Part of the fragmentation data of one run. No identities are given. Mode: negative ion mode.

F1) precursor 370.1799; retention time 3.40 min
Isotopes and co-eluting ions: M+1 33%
peak_mz, norm. int. %
74.020, 100
92.929, 100
198.062, 100
292.193, 100

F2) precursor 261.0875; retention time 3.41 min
peak_mz, norm. int. %
41.997, 33
63.964, 33
74.026, 33
78.982, 33
97.040, 100
119.044, 33
139.048, 33
144.867, 67
163.033, 33
180.057, 33

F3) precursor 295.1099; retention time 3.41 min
peak_mz, norm. int. %
78.958, 100
111.018, 100
164.068, 100
180.068, 100

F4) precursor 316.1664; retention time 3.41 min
peak_mz, norm. int. %
92.926, 100
187.103, 100
288.065, 100

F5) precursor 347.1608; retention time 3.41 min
peak_mz, norm. int. %
42.998, 100
78.961, 50
91.054, 50
117.031, 50
137.075, 50
187.035, 50
328.911, 50

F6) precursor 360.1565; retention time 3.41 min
peak_mz, norm. int. %
74.022, 25
92.930, 50
94.925, 100
144.969, 25
157.071, 25
157.083, 50
169.132, 25

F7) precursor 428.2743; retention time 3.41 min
peak_mz, norm. int. %
87.969, 50
142.974, 100
144.969, 50
195.968, 50
197.959, 50
250.974, 50
255.112, 50
282.206, 50
301.970, 50
303.971, 50
305.970, 50
339.106, 50
341.236, 50
398.258, 50
398.289, 50

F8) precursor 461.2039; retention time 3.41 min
peak_mz, norm. int. %
87.968, 23
89.969, 23
123.950, 23
125.946, 11
140.977, 34
142.971, 34
176.954, 11
193.978, 57
195.968, 23
195.974, 34
229.131, 11
241.064, 11
246.986, 23
248.984, 11
250.977, 11
299.978, 11
301.982, 11
354.269, 11
376.141, 11
443.172, 11
443.198, 11
461.203, 100

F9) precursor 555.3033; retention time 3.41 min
peak_mz, norm. int. %
140.965, 100
195.975, 100
196.058, 100
348.168, 100
461.200, 100
525.284, 100

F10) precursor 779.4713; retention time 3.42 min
peak_mz, norm. int. %
268.806, 8
523.218, 8
555.293, 8
779.480, 100

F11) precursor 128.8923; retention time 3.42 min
peak_mz, norm. int. %
128.884, 100

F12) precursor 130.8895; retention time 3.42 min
peak_mz, norm. int. %
130.892, 100

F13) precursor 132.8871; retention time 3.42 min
peak_mz, norm. int. %
97.929, 100
100.919, 100

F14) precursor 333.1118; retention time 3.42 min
peak_mz, norm. int. %
46.997, 18
82.026, 18
84.044, 18
128.035, 100
142.971, 18
150.059, 36
198.050, 18
198.060, 18
241.062, 36
260.919, 18

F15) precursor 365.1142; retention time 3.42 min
peak_mz, norm. int. %
128.035, 100
241.059, 50

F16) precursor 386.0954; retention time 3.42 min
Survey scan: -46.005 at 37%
peak_mz, norm. int. %
41.998, 45
74.023, 11
91.054, 34
92.928, 11
128.032, 11
130.081, 11
137.069, 11
154.100, 22
158.062, 70
201.061, 11
229.135, 100
272.131, 34
368.002, 11

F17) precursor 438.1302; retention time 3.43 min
peak_mz, norm. int. %
140.980, 33
144.867, 33
144.970, 33
146.868, 67
158.057, 33
159.962, 33
195.968, 33
197.975, 33
229.133, 100
243.099, 33
272.134, 33
313.088, 33
313.120, 67

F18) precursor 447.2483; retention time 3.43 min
peak_mz, norm. int. %
74.022, 50
88.039, 100
134.042, 50
135.046, 50
140.978, 50
195.974, 50
252.975, 50
261.121, 50
274.145, 50

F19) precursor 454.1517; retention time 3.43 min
peak_mz, norm. int. %
144.075, 100
144.864, 100
148.862, 100
392.274, 100
418.164, 100
447.230, 100
447.266, 100

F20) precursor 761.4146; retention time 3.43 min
peak_mz, norm. int. %
152.998, 10
255.233, 6
284.268, 3
390.201, 3
391.223, 10
392.219, 10
417.248, 3
418.236, 6
419.256, 6
420.261, 3
438.263, 3
644.488, 3
673.465, 10
673.498, 10
674.487, 100
675.472, 6

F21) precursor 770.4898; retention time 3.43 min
peak_mz, norm. int. %
94.923, 4
281.232, 4
283.267, 4
391.204, 4
410.234, 9
417.239, 4
578.571, 4
605.680, 4
641.673, 9
673.429, 4
673.476, 13
674.472, 41
675.472, 9
675.491, 4
761.512, 100
762.458, 4
762.532, 9
770.499, 18

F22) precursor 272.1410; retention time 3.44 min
peak_mz, norm. int. %
41.999, 100
82.016, 33
91.061, 67
126.003, 100
154.093, 33
158.048, 33

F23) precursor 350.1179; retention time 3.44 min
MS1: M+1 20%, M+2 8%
peak_mz, norm. int. %
41.999, 92
80.958, 18
91.057, 100
97.038, 37
117.036, 55
137.067, 37
141.028, 18
144.864, 18
154.098, 37
158.064, 92
229.133, 95

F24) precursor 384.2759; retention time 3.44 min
peak_mz, norm. int. %
137.070, 50
140.972, 50
154.097, 50
158.055, 100
227.070, 50
229.122, 100
229.139, 50

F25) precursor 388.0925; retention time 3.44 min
peak_mz, norm. int. %
42.000, 100
74.018, 50
91.053, 50
94.921, 50
154.095, 50
158.059, 100
229.129, 50
272.140, 100

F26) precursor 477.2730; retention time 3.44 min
peak_mz, norm. int. %
88.036, 33
179.085, 100
229.131, 33
272.124, 33
329.217, 33
388.277, 67

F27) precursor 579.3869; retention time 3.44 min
peak_mz, norm. int. %
142.966, 10
195.969, 10
579.382, 100

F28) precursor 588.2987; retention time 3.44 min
peak_mz, norm. int. %
96.958, 9
140.004, 9
142.972, 9
208.846, 9
262.781, 9
264.766, 9
266.796, 9
266.805, 18
340.730, 18
447.284, 9
465.292, 18
508.338, 100
579.386, 27
588.298, 27

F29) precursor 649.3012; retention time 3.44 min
peak_mz, norm. int. %
92.929, 13
354.986, 13
355.990, 13
508.335, 39
571.283, 13
588.288, 13
591.356, 13
619.259, 26
619.294, 52
631.982, 26
649.294, 100

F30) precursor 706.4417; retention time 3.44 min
peak_mz, norm. int. %
92.928, 100
322.755, 50
419.244, 50
579.375, 50
619.280, 100
619.378, 50
619.402, 100
619.434, 50
649.291, 100

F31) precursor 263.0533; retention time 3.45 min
peak_mz, norm. int. %
74.025, 50
74.033, 50
116.073, 50
126.003, 100
135.053, 50
144.867, 50
146.861, 50
146.875, 50

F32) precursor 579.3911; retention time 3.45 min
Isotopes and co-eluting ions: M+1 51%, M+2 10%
peak_mz, norm. int. %
113.023, 100

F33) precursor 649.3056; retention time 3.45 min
peak_mz, norm. int. %
579.298, 20
579.336, 20
579.363, 60
579.383, 80
579.413, 60
580.385, 40
604.772, 20
619.288, 80
631.297, 20
649.302, 100

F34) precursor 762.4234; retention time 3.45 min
peak_mz, norm. int. %
392.219, 14
579.390, 29
649.281, 29
649.306, 29
674.480, 29
674.506, 29
675.495, 100
696.394, 14
726.450, 14

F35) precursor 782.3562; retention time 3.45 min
peak_mz, norm. int. %
255.238, 20
262.788, 20
391.218, 40
590.475, 20
673.484, 20
674.454, 20
675.473, 60
695.445, 40
695.482, 20
747.367, 20
762.424, 20
762.517, 100

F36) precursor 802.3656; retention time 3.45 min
peak_mz, norm. int. %
92.928, 13
671.458, 13
675.469, 25
695.434, 25
695.463, 25
701.509, 25
715.508, 25
762.466, 13
762.513, 25
782.438, 13
782.469, 100
782.497, 64
782.520, 25

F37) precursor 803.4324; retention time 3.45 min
peak_mz, norm. int. %
433.242, 15
517.321, 15
762.513, 15
782.477, 15
782.532, 31
803.432, 100

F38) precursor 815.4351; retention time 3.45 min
peak_mz, norm. int. %
727.530, 25
728.496, 25
728.519, 25
803.380, 25
803.428, 75
803.480, 25
804.436, 50
815.441, 100

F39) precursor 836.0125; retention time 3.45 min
peak_mz, norm. int. %
241.016, 10
255.229, 19
283.251, 10
284.257, 10
419.245, 19
419.257, 19
437.252, 10
499.007, 10
514.666, 10
515.993, 29
516.670, 10
533.639, 10
543.487, 10
550.638, 10
551.304, 10
748.474, 19
749.505, 100
749.547, 19
803.416, 19
815.409, 19
815.533, 29
815.549, 19

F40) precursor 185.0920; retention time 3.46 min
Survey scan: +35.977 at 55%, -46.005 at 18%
peak_mz, norm. int. %
74.023, 100

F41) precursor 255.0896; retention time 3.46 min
peak_mz, norm. int. %
43.004, 100
198.951, 100

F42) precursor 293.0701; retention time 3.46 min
peak_mz, norm. int. %
92.028, 4
108.019, 7
135.031, 100
267.074, 4

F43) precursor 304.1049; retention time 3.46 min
peak_mz, norm. int. %
89.969, 4
92.026, 6
93.025, 4
108.023, 4
135.030, 100
136.034, 91
172.066, 35
267.070, 4
268.079, 95

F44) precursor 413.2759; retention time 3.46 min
peak_mz, norm. int. %
74.023, 4
92.024, 4
135.028, 9
241.068, 4
255.089, 100
256.085, 9
257.091, 9
278.025, 4
293.066, 4
353.028, 4
371.027, 4
375.131, 4
413.276, 4

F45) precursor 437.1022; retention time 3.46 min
peak_mz, norm. int. %
142.973, 50
152.993, 25
193.984, 25
195.978, 75
199.963, 25
203.955, 25
255.092, 100
256.100, 25
301.060, 25

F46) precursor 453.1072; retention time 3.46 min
peak_mz, norm. int. %
135.031, 100
142.971, 33
199.034, 33
229.055, 33
257.050, 33
298.134, 33
317.066, 67
453.101, 33

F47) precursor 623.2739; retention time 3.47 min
peak_mz, norm. int. %
89.966, 33
92.930, 33
355.983, 33
434.495, 33
436.489, 33
460.989, 33
490.463, 33
512.221, 33
557.275, 100
557.319, 33
587.290, 33

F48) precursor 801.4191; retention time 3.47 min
peak_mz, norm. int. %
92.922, 100
587.290, 100
667.336, 100
700.471, 100
700.497, 100
714.520, 100
727.325, 100

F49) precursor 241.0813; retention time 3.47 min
peak_mz, norm. int. %
84.013, 50
98.004, 50
128.038, 50
140.013, 50
222.042, 50
222.742, 50
223.145, 50
224.760, 50
224.962, 100
225.215, 50
226.977, 100
227.121, 50
227.933, 50
228.846, 50
229.231, 50

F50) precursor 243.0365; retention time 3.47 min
peak_mz, norm. int. %
41.013, 33
78.961, 100
83.028, 67
92.932, 67
96.018, 33
98.009, 33
110.020, 33

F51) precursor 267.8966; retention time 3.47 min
peak_mz, norm. int. %
80.024, 2
92.026, 4
93.027, 2
108.020, 6
109.021, 7
135.030, 94
136.033, 100

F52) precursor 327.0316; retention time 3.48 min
peak_mz, norm. int. %
70.947, 14
87.972, 19
92.926, 5
93.031, 10
94.923, 10
108.016, 5
109.026, 10
123.941, 5
123.952, 10
135.028, 100
136.034, 71
140.974, 10
191.085, 5
267.079, 14
268.081, 10

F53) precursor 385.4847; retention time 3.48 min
peak_mz, norm. int. %
70.948, 100
92.925, 50
135.030, 50
140.977, 50

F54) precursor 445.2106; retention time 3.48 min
peak_mz, norm. int. %
87.974, 100
89.969, 100
123.947, 50
135.036, 100
140.972, 100
193.982, 100
195.976, 100
197.963, 50
200.102, 50
224.948, 50
248.071, 50
248.968, 50
248.995, 50
250.970, 100
301.973, 100
301.982, 50
301.992, 50
354.981, 50
359.187, 50
371.060, 50

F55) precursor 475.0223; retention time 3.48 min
peak_mz, norm. int. %
135.030, 67
135.049, 33
179.035, 100
371.038, 33
401.270, 33
457.013, 33

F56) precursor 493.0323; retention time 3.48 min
peak_mz, norm. int. %
135.036, 20
142.969, 40
154.062, 20
179.025, 20
239.130, 20
292.073, 20
293.073, 100
305.963, 20
361.099, 20
456.992, 20
457.019, 40

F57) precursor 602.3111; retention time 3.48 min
peak_mz, norm. int. %
140.974, 50
142.973, 50
193.970, 50
195.976, 50
197.973, 50
338.711, 50
433.479, 50
516.322, 50
543.221, 100
543.247, 50
569.217, 100

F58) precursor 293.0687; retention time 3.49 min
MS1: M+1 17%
peak_mz, norm. int. %
80.024, 4
92.026, 4
95.012, 4
96.957, 7
108.021, 4
134.023, 4
135.033, 100
176.033, 4
201.036, 7
203.055, 7
213.036, 7
231.052, 11
249.055, 7
249.073, 7
293.071, 11

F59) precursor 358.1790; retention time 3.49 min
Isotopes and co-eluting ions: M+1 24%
peak_mz, norm. int. %
41.996, 8
72.995, 11
72.999, 4
74.022, 15
87.972, 4
92.925, 8
100.018, 4
108.026, 4
109.040, 4
135.035, 100
136.028, 4
137.029, 4
142.976, 8
149.052, 8
150.056, 15
252.096, 8
262.183, 8
263.171, 24
267.065, 73
280.206, 26
312.186, 11
324.194, 15

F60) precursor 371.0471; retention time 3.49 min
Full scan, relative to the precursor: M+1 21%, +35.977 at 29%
peak_mz, norm. int. %
89.969, 5
92.026, 5
92.932, 5
95.012, 5
120.975, 5
135.033, 100
148.039, 5
149.042, 5
150.056, 9
172.987, 5
177.038, 5
201.040, 5
231.045, 9
263.185, 14
267.081, 5
269.076, 5
275.062, 5
280.201, 5
296.080, 5
312.193, 5
324.199, 14
335.018, 5

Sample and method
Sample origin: Homo sapiens
MS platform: ABI Sciex 6600 TripleTOF
Study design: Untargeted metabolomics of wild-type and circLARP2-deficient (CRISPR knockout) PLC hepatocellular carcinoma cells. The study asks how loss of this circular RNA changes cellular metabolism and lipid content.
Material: Cultured cells
Genotype: circLARP2 knockout
Strain: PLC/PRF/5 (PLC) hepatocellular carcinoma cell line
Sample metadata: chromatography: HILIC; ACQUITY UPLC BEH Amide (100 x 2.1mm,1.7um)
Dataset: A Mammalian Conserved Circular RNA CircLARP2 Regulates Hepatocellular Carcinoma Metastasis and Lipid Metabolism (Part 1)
